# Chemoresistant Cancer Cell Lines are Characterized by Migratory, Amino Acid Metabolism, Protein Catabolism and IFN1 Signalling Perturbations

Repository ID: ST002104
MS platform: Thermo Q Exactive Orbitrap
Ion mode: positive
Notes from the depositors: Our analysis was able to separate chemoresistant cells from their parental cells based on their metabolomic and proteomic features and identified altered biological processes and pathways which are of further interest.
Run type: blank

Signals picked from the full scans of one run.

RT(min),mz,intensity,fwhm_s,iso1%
27.04,225.1847,2.5e5,8,-
27.04,360.3106,2.4e5,8,-
27.04,488.6956,2.3e5,4,-
27.04,195.0881,2.3e5,62,-
27.04,478.7106,2.3e5,7,-
27.04,295.2266,2.2e5,4,-
27.04,156.0769,2.2e5,10,-
27.04,255.1951,2.1e5,6,-
27.04,259.1905,2.0e5,4,-
27.04,419.7732,1.9e5,6,-
27.04,283.2270,1.8e5,6,-
27.04,265.1791,1.4e5,8,-
27.04,275.1644,1.4e5,5,-
27.04,311.1849,1.3e5,10,-
27.06,308.8319,8.4e5,12,-
27.06,257.2108,8.2e5,7,-
27.06,312.8282,7.0e5,7,-
27.06,274.2379,5.9e5,10,-
27.06,103.0868,4.2e5,6,-
27.06,401.7614,4.2e5,9,-
27.06,88.0757,3.6e5,7,-
27.06,179.1068,3.0e5,17,-
27.06,276.1592,2.5e5,6,-
27.06,589.6449,2.4e5,8,-
27.06,107.9507,2.4e5,8,-
27.06,621.4434,2.3e5,10,-
27.06,101.0711,2.2e5,7,-
27.06,213.1846,1.7e5,6,-
27.06,503.2990,1.6e5,7,-
27.06,108.9648,1.5e5,6,-
27.07,196.8843,4.8e5,11,-
27.07,595.6400,4.4e5,10,-
27.07,302.2691,4.0e5,9,-
27.07,177.1277,3.7e5,199,-
27.07,269.2111,3.2e5,7,-
27.07,397.7643,3.0e5,7,-
27.07,262.2374,2.6e5,6,-
27.07,314.9828,2.6e5,6,-
27.07,358.2952,2.6e5,8,-
27.07,160.0969,2.3e5,7,-
27.07,117.0660,2.0e5,7,-
27.07,469.9379,1.9e5,6,-
27.07,230.1748,1.8e5,6,-
27.07,346.2950,1.7e5,6,-
27.07,142.0864,1.5e5,7,-
27.07,240.7938,1.3e5,6,-
27.09,391.9595,6.9e5,6,-
27.09,212.1122,5.8e5,11,-
27.09,212.1230,5.7e5,10,-
27.09,373.9467,4.9e5,8,-
27.09,312.9868,4.7e5,6,-
27.09,193.9882,3.7e5,5,-
27.09,124.0969,2.9e5,7,-
27.10,194.1177,1.2e6,21,-
27.10,168.0691,1.0e6,7,-
27.10,233.9675,8.1e5,9,-
27.10,591.6437,6.5e5,16,-
27.10,311.9455,5.7e5,5,-
27.10,597.6380,3.1e5,7,-
27.10,442.9700,2.4e5,4,-
27.10,169.1226,1.7e5,5,-
27.12,194.0849,7.1e5,11,-
27.12,250.9939,5.3e5,7,-
27.12,251.9780,4.0e5,7,-
27.12,155.1067,3.9e5,7,-
27.12,423.1828,3.2e5,6,-
27.12,374.7498,3.2e5,8,-
27.12,151.0118,2.6e5,6,-
27.12,257.9678,2.5e5,4,-
27.13,174.0010,8.0e5,11,-
27.13,363.2899,6.1e5,10,-
27.13,239.9441,5.1e5,6,-
27.13,217.1798,3.3e5,7,-
27.15,428.2758,9.9e5,23,-
27.15,223.0965,8.2e5,25,-
27.15,284.1853,5.3e5,8,-
27.15,155.9903,4.0e5,6,-
27.15,268.1908,4.0e5,158,-
27.15,256.1543,3.3e5,14,-
27.16,339.2643,1.1e6,16,-
27.16,197.0171,7.4e5,9,-
27.16,249.1848,6.7e5,25,-
27.16,121.0190,5.2e5,7,-
27.16,447.9155,5.1e5,4,-
27.16,177.0547,4.9e5,11,-
27.16,189.0579,4.5e5,9,-
27.16,210.1690,3.4e5,6,-
27.18,119.0397,1.2e6,15,-
27.18,324.2170,8.9e5,8,-
27.18,271.2266,8.7e5,21,-
27.18,106.0864,7.4e5,10,-
27.18,192.1383,7.2e5,6,-
27.18,149.0136,6.9e5,13,-
27.18,131.1179,6.2e5,18,-
27.18,214.1801,4.1e5,6,-
27.18,171.1492,3.3e5,9,-
27.19,340.2941,1.1e6,6,-
27.19,304.2483,1.1e6,22,-
27.19,401.2473,1.1e6,25,-
27.19,85.0639,8.9e5,20,-
